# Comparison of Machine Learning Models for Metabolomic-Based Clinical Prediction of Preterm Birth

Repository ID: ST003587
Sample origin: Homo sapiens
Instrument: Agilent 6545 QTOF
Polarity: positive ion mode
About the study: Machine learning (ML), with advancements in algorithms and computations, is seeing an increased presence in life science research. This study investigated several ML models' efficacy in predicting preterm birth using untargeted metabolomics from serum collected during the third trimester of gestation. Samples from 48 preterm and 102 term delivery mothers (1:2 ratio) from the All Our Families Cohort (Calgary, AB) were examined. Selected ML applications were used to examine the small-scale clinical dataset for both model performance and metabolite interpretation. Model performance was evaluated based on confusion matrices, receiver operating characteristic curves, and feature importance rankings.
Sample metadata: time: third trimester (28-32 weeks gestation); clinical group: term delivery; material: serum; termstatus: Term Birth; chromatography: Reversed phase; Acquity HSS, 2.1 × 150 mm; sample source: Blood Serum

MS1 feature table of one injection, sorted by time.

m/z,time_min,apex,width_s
208.065,7.83,5.4e2,4
242.284,7.84,9.5e2,4
359.182,7.84,5.7e2,7
255.192,7.84,5.0e2,3
180.136,7.85,2.3e3,4
623.390,7.85,8.1e2,12
139.581,7.85,6.6e2,4
253.177,7.85,3.6e3,4
251.125,7.85,1.3e3,5
483.255,7.86,2.6e3,3
214.253,7.86,6.5e2,8
461.272,7.86,6.3e2,4
250.114,7.86,6.0e2,4
391.207,7.86,5.7e2,4
101.949,7.87,6.9e2,54
443.262,7.87,6.8e2,3
230.248,7.87,2.5e3,5
411.198,7.87,1.4e3,4
247.167,7.87,7.3e2,5
109.100,7.87,6.5e2,4
413.136,7.87,6.0e2,10
431.260,7.88,1.6e3,6
335.182,7.88,1.3e3,5
293.135,7.88,5.9e2,8
667.417,7.88,5.0e2,13
623.880,7.89,5.1e2,9
337.161,7.89,5.0e2,6
340.284,7.89,4.9e2,4
535.338,7.89,2.1e3,11
557.339,7.89,1.6e3,7
601.365,7.89,8.8e2,11
492.319,7.89,5.8e2,11
579.854,7.90,8.3e2,8
579.363,7.90,1.5e3,11
403.265,7.91,3.5e3,11
491.314,7.91,2.8e3,11
503.318,7.91,1.9e3,7
295.151,7.91,1.4e3,6
207.135,7.91,9.8e2,4
583.253,7.91,7.8e2,4
536.342,7.91,5.6e2,11
442.336,7.91,4.7e2,12
513.313,7.92,1.7e3,10
289.141,7.92,5.3e2,5
488.822,7.92,5.1e2,13
315.213,7.94,1.1e3,5
175.025,7.94,8.4e2,4
239.162,7.94,1.8e3,4
359.239,7.94,1.3e3,11
535.828,7.94,8.2e2,11
180.963,7.94,7.9e2,5
633.254,7.94,6.8e2,3
177.013,7.94,5.2e2,3
239.020,7.94,4.8e2,3
469.287,7.95,1.9e3,11
328.151,7.95,1.0e3,3
138.006,7.95,7.6e2,4
177.516,7.95,6.3e2,3
186.515,7.95,5.0e2,3
347.041,7.95,2.4e3,3
302.999,7.95,2.1e3,4
179.014,7.95,2.0e3,4
158.519,7.95,1.9e3,4
266.520,7.95,1.3e3,3
180.012,7.95,1.0e3,3
259.533,7.95,7.8e2,2
150.513,7.95,5.6e2,5
157.501,7.95,5.3e2,5
303.156,7.95,4.9e2,8
219.047,7.96,3.1e3,4
321.166,7.96,1.9e3,4
150.016,7.96,1.6e3,5
171.027,7.96,1.1e3,4
459.068,7.96,9.3e2,4
339.177,7.96,9.2e2,4
162.038,7.96,8.8e2,4
125.005,7.96,5.4e2,4
319.989,7.96,4.9e2,4
491.802,7.96,9.3e2,11
236.074,7.96,7.4e2,5
243.135,7.96,7.0e2,4
198.974,7.96,6.4e2,4
325.161,7.97,6.7e2,22
321.107,7.97,5.8e2,2
213.128,7.97,5.1e2,3
367.211,7.98,1.6e3,5
385.221,7.98,2.1e3,4
105.934,7.98,5.7e2,135
423.177,7.98,5.1e2,3
510.835,7.98,4.8e2,12
379.208,7.99,1.1e3,4
212.088,7.99,8.5e2,3
225.195,7.99,5.3e2,5
172.169,8.00,2.1e3,4
425.763,8.00,6.7e2,10
466.809,8.00,5.0e2,10
447.775,8.01,7.9e2,12
277.141,8.01,1.5e3,7
223.166,8.01,5.8e2,5
425.260,8.02,1.4e3,11
273.145,8.03,5.6e2,7
265.104,8.04,1.2e3,4
89.008,8.04,6.2e2,71
249.146,8.04,3.3e3,9
385.138,8.04,1.0e3,4
397.182,8.05,6.0e2,6
247.130,8.06,2.1e3,5
225.148,8.06,1.0e3,4
78.999,8.06,4.8e2,7
223.130,8.06,1.1e3,5
209.153,8.08,1.1e3,4
275.184,8.08,9.2e2,4
332.182,8.08,6.2e2,4
142.976,8.09,7.1e2,52
261.109,8.09,1.4e3,4
381.234,8.09,5.4e2,11
358.294,8.09,5.3e2,4
349.161,8.10,4.8e2,3
307.187,8.10,3.1e3,3
212.088,8.11,1.3e3,3
461.271,8.11,5.3e2,10
232.601,8.11,5.2e2,3
178.123,8.11,5.2e2,5
385.220,8.11,1.3e3,4
402.248,8.12,6.9e2,3
330.166,8.12,7.5e2,4
425.214,8.13,1.9e3,5
435.234,8.13,5.2e2,4
225.128,8.13,4.9e2,6
265.104,8.14,2.1e3,4
417.245,8.14,6.9e2,7
128.951,8.15,1.4e3,130
305.172,8.15,8.2e2,9
337.161,8.16,4.9e2,4
299.182,8.18,3.5e3,4
397.182,8.19,5.6e2,4
307.151,8.19,5.5e2,15
630.887,8.19,5.4e2,11
224.096,8.19,4.9e2,3
652.400,8.19,4.7e2,12
450.320,8.20,2.6e3,3
432.309,8.20,2.1e3,4
244.637,8.20,1.2e3,3
488.267,8.20,5.4e2,4
414.299,8.20,2.6e3,3
257.070,8.20,7.1e2,4
494.284,8.20,5.3e2,3
285.065,8.20,5.1e2,4
265.149,8.21,9.3e2,3
223.167,8.21,7.4e2,11
373.218,8.21,5.5e2,5
347.266,8.21,4.9e2,4
302.305,8.21,2.2e3,4
630.386,8.21,6.7e2,11
608.875,8.21,6.2e2,11
201.185,8.21,4.8e2,19
299.146,8.22,1.4e3,4
183.175,8.22,6.8e2,11
558.419,8.22,5.6e2,7
219.135,8.23,2.1e3,4
606.382,8.23,1.4e3,6
440.266,8.23,4.8e2,11
155.570,8.24,1.5e3,4
253.140,8.25,2.7e3,4
275.123,8.25,1.3e3,4
608.374,8.25,1.0e3,9
176.142,8.25,8.1e2,4
231.159,8.25,7.3e2,4
586.862,8.25,6.4e2,10
269.106,8.25,4.9e2,3
213.148,8.25,1.2e3,4
607.395,8.25,6.2e2,8
153.128,8.25,5.5e2,5
404.206,8.26,1.5e3,3
316.188,8.26,9.0e2,4
387.179,8.26,1.9e3,4
425.135,8.26,1.7e3,3
586.360,8.27,1.1e3,11
343.208,8.27,7.3e2,10
239.125,8.27,5.1e2,4
70.012,8.27,1.1e3,116
564.347,8.28,1.5e3,11
291.206,8.28,9.4e2,3
777.379,8.28,4.8e2,2
269.208,8.28,7.1e2,4
759.427,8.29,1.1e3,2
542.835,8.29,8.3e2,10
341.164,8.29,6.2e2,4
418.252,8.29,5.7e2,15
303.216,8.30,3.2e3,3
335.182,8.30,1.5e3,4
191.599,8.30,1.3e3,4
347.180,8.30,1.1e3,3
171.085,8.30,8.2e2,3
259.130,8.30,6.4e2,4
396.240,8.31,6.8e2,14
295.151,8.31,5.6e2,17
309.202,8.31,5.1e2,5
253.178,8.32,1.4e3,7
520.321,8.32,1.3e3,11
542.334,8.32,1.5e3,10
374.227,8.32,6.4e2,13
125.986,8.33,2.4e3,133
280.190,8.33,8.9e2,5
520.822,8.33,8.2e2,11
126.075,8.33,5.5e2,3
275.161,8.35,2.4e3,12
498.308,8.35,1.3e3,11
198.186,8.36,6.4e2,3
235.131,8.36,6.1e2,4
412.320,8.36,5.4e2,6
254.120,8.36,2.7e3,4
279.193,8.36,1.7e3,10
191.106,8.36,5.6e2,3
498.810,8.37,7.6e2,11
453.178,8.37,2.0e3,4
233.591,8.37,1.0e3,4
468.143,8.37,5.7e2,4
396.185,8.37,4.9e2,3
388.200,8.38,3.0e3,3
263.161,8.38,2.9e3,4
221.117,8.38,2.6e3,3
232.590,8.38,1.8e3,4
476.185,8.38,1.5e3,4
311.146,8.38,1.2e3,7
681.436,8.38,9.6e2,12
203.107,8.38,6.3e2,4
470.168,8.38,6.1e2,3
397.184,8.38,5.2e2,4
234.588,8.38,4.9e2,4
423.143,8.38,4.9e2,2
250.114,8.38,4.9e2,3
255.156,8.38,1.2e3,4
175.111,8.38,1.2e3,3
459.195,8.38,1.2e3,3
333.167,8.38,1.2e3,3
337.197,8.38,7.5e2,5
449.166,8.38,7.2e2,4
212.077,8.38,5.9e2,4
594.389,8.38,5.7e2,11
208.065,8.38,5.5e2,4
476.295,8.39,1.2e3,13
428.747,8.39,7.6e2,2
342.176,8.39,7.1e2,3
161.096,8.39,6.0e2,4
414.298,8.40,3.2e3,3
432.309,8.40,2.1e3,3
262.144,8.40,1.4e3,4
637.411,8.40,1.3e3,14
339.154,8.40,1.3e3,5
244.638,8.40,8.3e2,4
265.149,8.40,6.5e2,5
840.522,8.40,6.2e2,2
374.163,8.40,5.6e2,5
208.099,8.40,5.5e2,4
494.284,8.40,5.4e2,4
178.581,8.40,1.0e3,4
463.231,8.40,1.0e3,4
199.094,8.40,6.1e2,5
291.156,8.40,5.3e2,7
454.783,8.40,4.9e2,12
181.038,8.40,4.8e2,4
367.172,8.41,1.8e3,4
315.134,8.41,1.8e3,3
159.525,8.41,7.4e2,3
531.219,8.41,2.7e3,3
121.029,8.41,6.1e2,4
467.166,8.42,2.8e3,3
269.172,8.42,2.1e3,4
307.048,8.42,1.9e3,4
233.153,8.42,1.2e3,4
172.052,8.42,1.1e3,4
242.070,8.42,1.1e3,3
347.182,8.42,9.5e2,5
309.166,8.42,9.2e2,13
114.502,8.42,6.1e2,3
340.023,8.42,5.3e2,4
550.362,8.42,7.0e2,11
137.523,8.42,5.2e2,4
638.414,8.42,5.1e2,13
454.281,8.43,1.1e3,10
209.117,8.43,7.9e2,4
549.360,8.44,2.9e3,11
593.385,8.44,2.1e3,12
379.208,8.44,1.6e3,4
251.127,8.44,1.3e3,4
275.089,8.44,5.4e2,3
255.099,8.45,1.3e3,4
506.336,8.45,8.4e2,11
381.223,8.45,6.8e2,6
174.560,8.45,5.9e2,3
445.198,8.46,8.9e2,9
439.229,8.46,1.8e3,5
437.192,8.46,1.3e3,3
476.619,8.48,5.2e2,7
281.172,8.48,9.2e2,9
333.203,8.49,2.4e3,4
411.197,8.49,7.6e2,6
219.174,8.50,8.7e2,5
259.131,8.50,5.1e2,3
561.360,8.51,1.5e3,7
432.268,8.51,7.4e2,11
410.255,8.51,4.9e2,13
489.302,8.51,1.3e3,7
363.177,8.52,3.4e3,4
500.378,8.52,5.2e2,12
387.234,8.52,6.7e2,3
395.203,8.52,5.4e2,6
277.140,8.53,7.6e2,5
659.407,8.53,6.4e2,11
231.136,8.53,2.5e3,4
335.218,8.54,7.3e2,6
121.088,8.54,7.0e2,4
183.175,8.54,5.9e2,4
122.096,8.54,9.5e2,5
305.208,8.55,3.6e3,8
431.260,8.55,5.7e2,4
295.188,8.55,5.4e2,12
186.956,8.55,5.4e2,116
475.287,8.56,6.1e2,4
615.882,8.56,5.3e2,12
456.352,8.56,5.7e2,12
637.895,8.56,5.1e2,13
269.208,8.57,1.3e3,4
495.127,8.57,6.2e2,7
483.255,8.57,5.8e2,9
489.110,8.57,5.4e2,8
473.145,8.57,2.3e3,7
451.163,8.57,1.7e3,8
265.572,8.57,6.8e2,7
305.172,8.57,5.2e2,5
130.966,8.58,9.5e2,117
519.313,8.58,6.6e2,10
186.185,8.58,1.2e3,7
615.381,8.58,9.5e2,9
563.339,8.58,6.3e2,6
321.166,8.58,6.0e2,5
249.146,8.59,1.0e3,4
415.210,8.59,5.7e2,4
347.182,8.61,8.1e2,4
353.193,8.62,6.5e2,5
245.151,8.62,5.0e2,13
571.355,8.64,1.1e3,10
252.122,8.64,5.7e2,4
350.986,8.64,2.4e3,4
306.208,8.64,9.0e2,5
327.007,8.64,8.7e2,6
491.299,8.64,7.1e2,15
329.004,8.65,9.1e2,6
469.287,8.65,9.0e2,14
352.983,8.65,6.6e2,4
593.869,8.65,5.7e2,12
221.151,8.65,2.7e3,12
348.989,8.65,2.7e3,4
261.145,8.65,1.0e3,4
289.177,8.65,9.5e2,3
239.125,8.66,3.5e3,3
447.273,8.66,1.3e3,12
417.224,8.66,9.6e2,3
307.223,8.66,5.7e2,15
269.172,8.66,4.7e2,5
373.255,8.67,1.3e3,6
98.984,8.67,8.0e2,5
425.762,8.67,6.2e2,13
339.213,8.67,8.2e2,4
125.096,8.68,6.6e2,5
327.156,8.69,1.6e3,5
255.195,8.69,8.2e2,7
237.184,8.69,5.6e2,7
271.190,8.69,3.1e3,4
184.591,8.69,3.1e3,4
164.078,8.69,2.0e3,4
345.203,8.69,1.3e3,5
549.344,8.69,1.1e3,11
267.124,8.69,4.9e2,5
599.374,8.69,4.9e2,2
373.152,8.70,1.2e3,3
185.117,8.70,7.3e2,5
241.074,8.70,6.5e2,4
334.257,8.70,6.2e2,5
388.116,8.70,5.8e2,3
258.279,8.70,5.5e2,8
192.577,8.70,5.3e2,4
447.776,8.70,5.2e2,13
306.225,8.70,4.8e2,3
517.276,8.70,2.2e3,3
445.209,8.70,8.8e2,4
344.202,8.71,6.0e2,3
333.202,8.72,9.4e2,5
414.168,8.72,7.3e2,3
208.093,8.72,6.7e2,3
549.843,8.72,5.9e2,11
743.489,8.72,9.4e2,3
220.620,8.72,7.9e2,4
301.252,8.72,6.9e2,4
406.315,8.72,5.5e2,4
451.227,8.72,5.1e2,4
399.213,8.73,1.2e3,4
664.422,8.73,1.1e3,5
324.216,8.73,9.4e2,4
